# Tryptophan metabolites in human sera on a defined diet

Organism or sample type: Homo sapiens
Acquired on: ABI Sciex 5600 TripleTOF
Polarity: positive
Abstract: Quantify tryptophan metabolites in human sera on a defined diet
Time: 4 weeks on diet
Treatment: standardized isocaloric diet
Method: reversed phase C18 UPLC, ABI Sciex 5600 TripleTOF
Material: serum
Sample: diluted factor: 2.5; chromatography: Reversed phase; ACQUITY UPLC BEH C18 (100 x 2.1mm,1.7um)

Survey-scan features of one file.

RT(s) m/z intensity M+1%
607 108.090 2.4e2 -
607 220.204 2.4e2 -
607 271.292 2.2e2 -
607 158.131 2.1e2 -
607 157.982 2.0e2 -
607 395.377 2.0e2 -
607 170.134 2.0e2 -
607 110.069 2.0e2 -
607 126.068 1.9e2 -
607 136.125 1.9e2 -
607 341.199 1.9e2 -
607 329.188 1.8e2 -
607 108.970 1.8e2 -
607 98.992 1.7e2 -
607 274.121 1.7e2 -
607 122.975 1.6e2 -
607 101.972 1.5e2 -
607 130.097 1.5e2 -
607 158.018 1.2e2 -
607 90.952 1.1e2 -
607 139.089 1.1e2 -
607 110.018 1.1e2 -
607 355.110 9.6e1 -
607 243.913 7.9e1 -
610 355.251 1.6e2 -
610 441.262 1.5e2 -
610 455.375 9.1e1 -
610 235.121 8.9e1 -
610 186.241 8.4e1 -
610 102.962 6.8e1 -
612 384.340 2.3e2 -
612 132.016 1.7e2 -
612 175.130 1.5e2 -
612 181.104 1.2e2 -
614 375.278 6.8e2 -
614 367.266 5.8e2 -
614 267.152 5.4e2 -
614 261.159 2.7e2 -
614 310.272 2.4e2 -
614 371.145 1.8e2 -
614 302.174 1.3e2 -
614 414.320 9.8e1 -
614 258.913 7.9e1 -
614 167.091 7.5e1 -
614 385.229 6.6e1 -
616 255.187 6.1e2 -
616 335.164 4.7e2 -
616 283.185 4.2e2 -
616 273.200 4.2e2 -
616 270.202 2.1e2 -
616 355.216 1.8e2 -
616 387.283 1.8e2 -
616 370.322 1.7e2 -
616 311.183 1.4e2 -
616 169.101 1.3e2 -
616 339.218 1.1e2 -
616 210.133 9.7e1 -
616 225.984 8.5e1 -
616 409.270 7.5e1 -
619 373.264 5.7e2 -
619 287.218 3.2e2 -
619 293.169 1.3e2 -
619 317.180 1.1e2 -
619 172.010 9.9e1 -
619 383.213 9.5e1 -
623 129.066 4.6e2 -
623 276.263 3.4e2 -
623 407.338 2.3e2 -
623 101.068 1.6e2 -
623 353.359 1.4e2 -
626 383.337 5.8e2 -
626 162.151 5.3e2 -
626 95.093 5.3e2 -
626 253.169 3.4e2 -
626 259.267 3.1e2 -
626 133.113 2.9e2 -
626 137.145 2.9e2 -
626 123.090 2.7e2 -
626 181.139 2.2e2 -
626 135.129 2.1e2 -
626 119.096 2.1e2 -
626 228.219 2.0e2 -
626 126.579 1.9e2 -
626 169.104 1.8e2 -
626 99.088 1.8e2 -
626 149.107 1.7e2 -
626 355.150 1.6e2 -
626 141.105 1.5e2 -
626 144.079 1.4e2 -
626 169.139 1.4e2 -
626 97.073 1.4e2 -
626 208.155 1.1e2 -
626 177.143 1.0e2 -
628 265.172 5.4e2 -
628 151.089 5.3e2 -
628 247.159 4.2e2 -
628 69.049 2.1e2 -
628 298.168 1.7e2 -
628 186.168 1.2e2 -
628 239.263 1.1e2 -
